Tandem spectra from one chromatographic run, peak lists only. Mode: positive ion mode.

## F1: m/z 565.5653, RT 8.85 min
# Product m/z,Relative
117.0911,21
118.0915,22
158.1306,27
235.1636,24
249.2368,27
273.1974,28
281.2917,134
282.2802,533
283.2802,57
299.2718,30
299.3018,77
305.0516,31
309.3214,99
310.3125,600
311.3140,123
327.3382,144
328.3374,24
333.2775,23
369.7121,26
477.4730,39
481.7670,24
515.3217,21
547.5626,25
548.5202,23
563.3335,34
563.3809,68
563.4850,51
565.5700,1000

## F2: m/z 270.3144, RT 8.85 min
# Product m/z,Relative
85.1036,116
211.8710,45
218.0884,56
270.3176,1000

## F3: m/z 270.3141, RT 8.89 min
# Product m/z,Relative
88.0763,71
178.0918,50
189.1134,60
268.3011,53
270.3180,1000

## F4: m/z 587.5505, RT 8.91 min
# Product m/z,Relative
101.0622,115
117.0975,157
118.0961,76
139.1098,55
157.1216,60
173.1555,89
175.1324,63
215.0362,66
229.9571,87
245.1610,63
246.9143,66
247.9375,73
255.2256,68
256.2348,60
285.9589,71
290.0147,81
345.2321,68
371.9681,92
375.9761,58
391.9735,73
531.3719,60
558.0176,438
569.5233,58
571.5106,71
585.3074,97
585.3950,81
585.4675,144
587.5532,1000

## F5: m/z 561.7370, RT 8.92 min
# Product m/z,Relative
87.0459,24
97.1005,27
105.0723,25
117.0905,78
123.1147,24
140.0681,31
175.1339,39
177.1106,26
223.1013,26
238.1623,31
247.8368,25
281.2970,156
282.2786,812
283.2873,92
291.2086,29
299.3067,65
309.3283,104
310.2502,31
310.3117,1000
311.3125,50
327.3370,142
339.3254,38
342.1947,28
371.2276,37
430.2914,31
537.3497,34
559.3776,177
559.5198,73

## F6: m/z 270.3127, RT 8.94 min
# Product m/z,Relative
85.1003,73
113.1292,32
189.1094,45
207.0766,45
209.1876,55
217.1753,66
255.2229,53
270.3152,1000

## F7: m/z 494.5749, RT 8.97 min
# Product m/z,Relative
98.9835,1000
115.0751,143
116.9936,114
171.0540,73
267.1794,163
282.2813,135
282.8163,78
284.8068,151
285.8221,106
308.1935,127
325.1253,98
388.2585,110
435.3521,363
450.3651,82
453.3339,90
475.4274,78

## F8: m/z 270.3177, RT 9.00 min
# Product m/z,Relative
85.1002,47
95.0854,20
99.1135,22
126.0964,19
157.0109,22
214.1308,18
225.2157,20
228.0501,33
268.2576,20
270.3156,1000

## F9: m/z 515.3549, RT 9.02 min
# Product m/z,Relative
98.9832,52
100.0449,64
138.0052,47
142.0208,60
182.0399,62
183.0613,62
190.9042,150
208.9030,62
256.2637,86
284.8104,45
291.1085,60
299.0259,54
310.8347,45
311.2975,36
347.1759,41
350.1889,52
369.2222,34
401.2044,47
420.2387,45
453.3057,71
512.5151,84
513.2758,64
513.3727,45
513.4048,49
513.5152,84
515.3518,1000

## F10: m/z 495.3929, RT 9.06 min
# Product m/z,Relative
87.0448,169
97.1094,301
98.9855,1000
133.0878,184
162.9064,191
267.1704,463
270.3098,191
285.1691,162
290.1497,147
326.1248,184
419.9874,140
435.0249,125
435.3555,360
437.3329,154
438.3819,243
438.7553,191
447.2229,125
475.3073,176
493.2232,397
493.5596,199

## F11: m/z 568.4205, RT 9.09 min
# Product m/z,Relative
117.0881,34
175.1304,55
233.1713,23
281.2955,195
282.2793,948
283.2828,300
284.2884,60
299.3049,143
300.3062,57
309.3275,144
310.3095,954
311.3111,206
312.3163,43
327.3365,204
328.3404,65
565.4155,21
565.5662,1000
566.5678,580

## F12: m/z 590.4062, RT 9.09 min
# Product m/z,Relative
97.0989,33
113.0675,39
117.0972,39
125.0957,46
155.1221,35
186.1217,57
204.1511,45
247.8314,63
253.0381,33
253.1424,35
309.3282,37
310.3172,148
355.0697,74
384.7395,75
419.1206,47
531.2429,54
564.3899,33
571.9045,41
574.8945,54
575.5834,35
579.9620,33
587.3631,37
587.5522,1000
587.9814,35
588.3844,68
588.5535,427
588.8828,54
590.4017,238

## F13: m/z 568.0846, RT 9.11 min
# Product m/z,Relative
117.0894,37
175.1330,30
281.2973,185
282.2800,954
283.2825,223
299.3055,219
300.3147,28
309.3286,173
310.3114,1000
311.3130,208
312.3203,55
327.3365,194
328.3405,46
565.5671,699
566.5735,289

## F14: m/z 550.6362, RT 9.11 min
# Product m/z,Relative
81.0311,86
162.9094,55
190.8971,89
233.1659,63
235.1553,65
255.2350,73
263.1668,97
264.1755,65
282.2743,73
293.2917,68
297.2740,84
329.1967,60
341.1903,149
370.2293,79
371.2223,60
388.0101,47
394.1671,79
395.2687,79
431.4225,52
441.2689,63
470.6961,50
471.3247,79
509.2564,58
547.3419,55
548.0012,86
548.3724,73
549.0907,58
550.6313,1000

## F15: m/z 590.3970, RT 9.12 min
# Product m/z,Relative
81.0298,31
87.0451,31
87.0557,37
158.1167,35
185.0116,36
185.0799,45
190.9053,60
198.9986,57
233.1670,60
302.2125,41
310.3161,118
311.0005,51
311.3153,59
325.2078,40
327.3381,31
452.9032,32
458.0854,32
543.3190,40
556.7001,48
560.0133,33
572.1069,51
573.3051,56
587.0164,32
587.4149,78
587.5513,1000
588.3900,104
588.5556,476
590.3964,254

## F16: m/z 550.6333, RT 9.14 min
# Product m/z,Relative
87.0413,66
149.1305,50
181.1022,71
240.0943,87
246.9239,52
278.2433,54
289.2956,45
300.3679,66
322.9680,47
365.2369,69
378.1875,52
378.4269,50
379.2816,40
381.3092,43
384.7500,40
393.1581,78
400.7497,40
435.3562,43
442.8075,69
496.9869,50
508.0103,43
509.4124,71
542.8026,43
547.2990,43
547.5095,40
548.4854,45
550.6270,1000

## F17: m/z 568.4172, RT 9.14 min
# Product m/z,Relative
175.1302,31
233.1749,22
281.2952,159
282.2788,995
283.2809,276
299.3065,185
300.3053,26
309.3264,201
310.3105,1000
311.3147,194
327.3384,199
328.3402,69
565.5679,974
566.5103,20
566.5723,580

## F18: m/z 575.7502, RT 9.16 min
# Product m/z,Relative
81.0298,208
99.0774,201
101.0927,174
117.0903,1000
118.0944,351
162.9124,142
175.1311,552
176.1390,118
177.1219,132
186.1223,149
190.9000,184
215.1174,125
215.1413,222
231.1627,146
233.1781,420
244.1646,358
262.2006,253
273.1966,118
279.1876,125
290.8234,128
291.2133,240
292.2165,156
296.2039,125
302.2129,208
310.3014,229
447.2898,205
573.3629,684
573.4973,135

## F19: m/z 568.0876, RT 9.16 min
# Product m/z,Relative
99.0802,20
117.0915,21
146.1088,22
175.1355,47
179.8538,22
190.8975,40
281.2954,151
282.2786,1000
283.2794,187
284.2841,20
299.3067,135
300.3103,50
309.3268,140
310.3115,897
311.3123,260
312.3154,39
327.3376,234
328.3435,48
565.5668,677
566.5747,298

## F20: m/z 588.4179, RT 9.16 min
# Product m/z,Relative
87.0430,146
88.0528,156
115.0765,156
117.0929,188
191.9068,239
203.1323,130
245.9286,130
246.9229,161
254.2190,167
263.1011,167
287.9454,146
309.9494,146
337.9402,146
353.2266,151
411.2021,198
413.9733,188
439.2283,135
473.3088,130
505.3385,292
525.8579,208
531.3731,130
545.3822,193
557.8649,245
558.0164,1000
559.0274,146
585.9117,203
586.0426,807
586.9001,213

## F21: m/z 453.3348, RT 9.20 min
# Product m/z,Relative
98.9848,50
141.1102,73
149.0288,126
168.0880,79
187.0372,763
188.0424,129
205.0356,73
254.2831,98
270.3027,114
284.8197,60
285.2748,120
287.1487,69
363.1838,76
411.2702,88
435.3515,73
441.4143,73
448.0878,104
451.2253,151
453.3291,1000

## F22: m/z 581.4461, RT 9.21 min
# Product m/z,Relative
80.9491,82
81.0311,95
99.0813,168
101.0598,82
124.0800,98
175.1363,294
186.1295,193
190.9740,82
206.1360,104
221.1458,127
233.1802,123
246.9174,111
284.8168,108
295.2660,89
313.2970,108
324.2908,149
325.2982,158
331.7468,98
389.7813,139
395.0663,104
409.7631,225
521.3762,130
558.0125,133
579.2458,187
579.3448,177
579.5397,161
579.8922,89
581.4417,1000

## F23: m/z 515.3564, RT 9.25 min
# Product m/z,Relative
87.0496,59
106.8656,84
117.0938,59
131.0734,73
149.0612,52
165.0809,50
175.1330,123
176.0249,57
176.9612,50
181.9490,114
188.9091,57
190.9031,77
192.9089,77
211.2003,66
256.2532,52
262.8228,59
267.1757,52
283.2644,82
290.8257,134
311.3000,59
425.3221,64
451.1561,55
495.3865,64
499.1643,55
512.5394,86
513.4203,141
513.5046,102
515.3594,1000

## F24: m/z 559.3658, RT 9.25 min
# Product m/z,Relative
87.0433,1000
89.0583,165
99.0819,287
109.1025,165
117.0886,174
124.0841,556
145.0852,226
175.1277,200
184.8972,209
235.2017,157
237.0700,191
242.2796,209
249.0098,417
259.1306,209
267.1666,287
283.2812,157
301.2595,174
366.2990,200
389.2227,200
435.3754,322
515.3203,574
519.3143,157
538.5209,391
539.3358,157
555.1089,183
556.4269,426
556.5294,409
557.4053,452

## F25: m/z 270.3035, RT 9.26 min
# Product m/z,Relative
115.0858,1000
148.0945,964
157.0796,1000
214.0498,929
239.0926,893
254.2355,821
268.2632,643

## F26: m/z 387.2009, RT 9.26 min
# Product m/z,Relative
109.0482,59
124.0839,81
151.0754,45
184.8853,34
200.9449,49
207.0340,93
219.1359,47
284.8169,34
285.0994,43
295.1778,43
299.1059,61
299.1789,65
339.3395,99
341.1975,158
385.2564,229
385.2905,255
385.3325,79
387.1971,1000

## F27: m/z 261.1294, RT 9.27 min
# Product m/z,Relative
167.1461,51
218.0787,66
246.0546,72
261.1317,1000

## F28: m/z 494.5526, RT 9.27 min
# Product m/z,Relative
87.0384,215
98.9832,1000
121.0371,161
139.1090,210
179.0929,161
187.0313,167
187.0711,151
195.1227,134
198.8002,177
242.0081,118
246.1148,86
267.1774,113
357.1866,151
406.0220,91
421.2199,91
435.2258,108
435.3673,468
436.3614,113
437.1905,86
455.3429,97
475.3977,108
476.0348,86
489.8010,97
491.2972,226
491.7992,118
492.0156,97
492.5238,134
492.5605,226

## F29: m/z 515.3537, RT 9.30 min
# Product m/z,Relative
95.0863,63
137.0513,32
144.0801,40
158.9864,39
163.0426,46
169.9222,40
181.9586,35
199.9614,62
291.8270,60
306.8365,53
308.8337,37
313.3302,46
319.1284,58
327.1958,51
342.7872,58
353.2588,40
363.7866,40
381.3024,35
406.1261,44
470.3465,37
475.3107,39
497.0574,44
504.3405,40
512.3927,77
512.5043,35
513.3134,35
513.3489,58
515.3503,1000

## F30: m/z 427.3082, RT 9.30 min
# Product m/z,Relative
87.0428,71
90.9763,125
165.0887,39
189.1141,57
192.9061,61
251.0894,71
259.0175,64
272.0432,57
379.8275,61
425.2076,47
425.2964,52
427.3048,1000

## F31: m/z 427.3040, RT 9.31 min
# Product m/z,Relative
123.1242,109
166.1183,49
175.1232,73
188.0484,62
189.1625,60
203.1376,57
254.9950,52
339.2768,73
370.0373,71
371.1552,95
408.1240,65
425.2161,106
425.3423,82
427.3088,1000

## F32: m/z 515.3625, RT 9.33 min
# Product m/z,Relative
98.9839,750
116.9998,485
117.0911,250
131.0407,397
148.0837,294
181.9498,309
185.9478,750
190.9018,735
191.9020,1000
230.2265,573
233.1557,397
282.0577,279
284.2640,426
299.8606,250
328.2552,250
427.0611,367
462.3061,250
469.3334,456
470.3068,485
475.2913,353
512.2917,235
512.5030,485
513.3360,691
513.4072,279
513.4890,235

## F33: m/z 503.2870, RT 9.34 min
# Product m/z,Relative
80.9495,269
101.0608,183
161.1103,366
225.0784,237
254.0105,279
283.0168,215
300.8039,247
313.2765,495
319.1510,269
344.9672,183
351.1843,183
359.3362,194
360.2493,441
411.2673,226
415.2865,570
422.4553,301
500.5229,419
501.2924,355
501.3751,1000
501.4400,269
501.5211,204

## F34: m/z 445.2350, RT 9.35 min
# Product m/z,Relative
107.9696,47
126.1532,65
230.2458,84
241.0397,44
299.1621,58
359.3442,42
385.3922,47
399.2444,75
400.2451,56
410.9697,49
443.2365,107
443.2899,369
443.3352,549
445.2410,1000

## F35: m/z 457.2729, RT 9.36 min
# Product m/z,Relative
130.0842,548
152.9999,667
187.0298,1000
189.0658,381
190.8991,762
203.0873,595
222.9780,429
241.0987,619
286.3134,381
287.0200,429
309.2827,429
315.0721,381
353.2337,572
408.3218,572
412.2715,476
436.4114,500
441.3160,452
455.3463,476

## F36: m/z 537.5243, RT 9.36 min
# Product m/z,Relative
177.1128,70
180.9006,67
211.9850,62
227.1269,79
256.2665,65
257.2669,114
264.2731,73
266.9953,82
281.2990,229
282.0372,94
282.2794,1000
283.2804,337
284.8012,76
299.3040,578
331.0692,65
355.0669,88
363.1818,79
372.1073,73
389.1859,94
406.3374,150
444.7112,97
476.3286,65
501.2804,73
507.8112,73
519.5132,94
527.9970,67
534.3356,82
535.4908,85

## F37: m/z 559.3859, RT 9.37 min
# Product m/z,Relative
87.0454,62
124.0830,95
190.9009,70
252.1045,52
264.2702,57
267.9998,80
308.8396,67
319.1055,60
319.2057,62
336.9215,75
342.7828,57
355.0626,62
395.1840,65
417.2098,55
457.2750,102
474.9579,92
508.3147,62
515.2582,102
515.3134,122
516.3192,117
538.5167,105
539.4075,85
541.7292,65
544.3865,55
556.4349,110
556.8879,132
557.4064,57
559.3845,1000

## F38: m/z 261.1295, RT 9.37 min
# Product m/z,Relative
217.0730,34
220.9076,32
231.0378,54
261.1324,1000

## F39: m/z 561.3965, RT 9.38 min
# Product m/z,Relative
86.0950,48
98.9955,72
124.0909,170
125.0720,61
140.1526,63
168.1966,44
223.1345,61
229.9845,43
254.0769,43
281.2988,72
282.2807,444
283.2806,56
286.9191,52
299.3012,63
309.3107,85
309.3345,115
310.3119,585
327.3393,63
362.7464,67
395.1778,50
402.1546,44
422.2360,44
543.3434,57
543.3951,61
559.3774,1000
559.5215,163
559.8510,83
561.3958,604

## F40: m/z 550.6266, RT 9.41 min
# Product m/z,Relative
81.0325,19
87.0462,62
99.0794,29
113.0382,30
133.0854,22
145.0841,20
157.0894,21
190.9062,28
296.2878,20
297.3411,19
299.3011,21
299.3585,21
309.2153,21
355.2083,31
369.1670,28
381.1635,22
415.2288,23
482.9780,20
493.9845,24
535.4449,30
547.3071,20
547.8348,20
548.2512,21
548.3620,28
548.3987,22
548.5683,21
548.6277,58
550.6306,1000

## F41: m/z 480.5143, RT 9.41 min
# Product m/z,Relative
87.0426,58
90.9758,52
98.9875,64
210.2258,46
219.1528,42
227.2044,113
228.2380,86
256.2676,56
283.1786,80
311.1327,62
349.1908,50
381.3256,64
421.1847,44
437.3803,40
477.2767,38
478.5312,34
480.5184,1000

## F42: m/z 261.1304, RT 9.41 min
# Product m/z,Relative
228.8995,55
229.1319,60
231.0261,65
234.0762,81
261.1282,1000

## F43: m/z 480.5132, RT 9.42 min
# Product m/z,Relative
87.0431,45
89.0606,38
115.1074,23
148.9362,16
153.9672,23
162.9092,17
174.9906,32
203.1201,30
226.0253,31
226.2185,23
229.2362,24
256.2631,46
296.2896,23
309.1610,19
350.9125,18
361.1254,20
365.1058,25
391.1971,16
423.2220,16
433.2675,19
452.4271,30
460.2760,25
463.0213,23
465.3813,20
473.5732,35
476.3341,18
478.5039,20
480.5168,1000

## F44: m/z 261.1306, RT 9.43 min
# Product m/z,Relative
90.9760,59
123.1219,92
189.0811,71
234.0734,44
243.8762,55
246.0863,67
259.1099,97
261.1299,1000

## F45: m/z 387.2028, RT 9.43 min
# Product m/z,Relative
133.0720,51
147.1167,65
149.0441,87
184.1731,51
229.0020,38
241.2112,40
297.3146,81
312.1971,42
318.9972,43
339.3611,65
341.2024,146
342.1936,45
345.1370,47
366.9747,47
372.2238,45
373.2276,42
380.2561,40
385.2617,239
385.2808,223
385.3318,45
385.4071,65
387.2001,1000

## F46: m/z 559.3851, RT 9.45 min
# Product m/z,Relative
87.0438,338
90.9780,1000
123.0784,294
124.0826,412
140.0498,706
195.1003,382
223.1723,265
227.0502,338
289.2965,573
298.1755,309
310.3068,235
349.1819,324
387.2820,324
390.4026,338
418.8211,338
458.2725,441
481.3016,235
515.3239,529
516.3338,573
532.5837,235
535.0972,514
539.4316,397
555.7008,353
556.2874,471
556.3749,294
557.2737,324
557.3571,382
557.4114,618

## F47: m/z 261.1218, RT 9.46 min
# Product m/z,Relative
190.0963,425
205.0750,383
235.0814,1000
235.1785,447

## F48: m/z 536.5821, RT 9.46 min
# Product m/z,Relative
81.0691,47
98.9822,47
149.9929,55
150.9369,76
198.9058,47
206.8835,70
212.2106,72
227.8872,53
229.1447,89
243.1510,93
269.8958,53
281.2374,53
281.2715,53
281.2987,163
282.2768,1000
283.2683,137
284.2806,42
299.3071,131
321.2698,76
341.3619,49
345.2458,53
356.0881,61
369.1449,49
419.2580,49
421.2379,51
427.7893,55
489.8022,51
494.3010,47

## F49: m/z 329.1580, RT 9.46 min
# Product m/z,Relative
115.9615,48
142.1243,71
225.1120,77
259.2449,65
283.2434,48
286.9129,60
310.3144,57
327.2171,119
327.3692,68
329.1570,1000

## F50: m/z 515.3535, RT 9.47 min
# Product m/z,Relative
90.9738,67
123.0797,51
133.0898,56
135.0991,53
155.1504,44
158.1245,60
159.1174,86
168.9159,60
177.1140,72
233.1679,49
242.2540,97
282.2773,42
283.2686,107
311.1283,44
321.1333,49
348.0931,39
385.0848,58
467.3605,44
470.3224,44
471.7924,51
473.0727,56
476.9957,56
482.1254,39
512.4916,46
513.2888,107
513.3333,39
513.5059,100
515.3572,1000

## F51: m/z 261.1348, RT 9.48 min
# Product m/z,Relative
123.0454,50
172.0738,42
218.8793,35
219.0791,47
231.0289,55
235.0780,48
261.1317,1000

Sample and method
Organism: Homo sapiens
MS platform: maXis impact HD
Method: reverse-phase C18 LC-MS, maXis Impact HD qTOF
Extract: 90% ethanol-water
Material: stool (fecal swab)
Title: American Gut Phase 1 - Metabolomics
Keywords: human, stool, fecal, metabolome
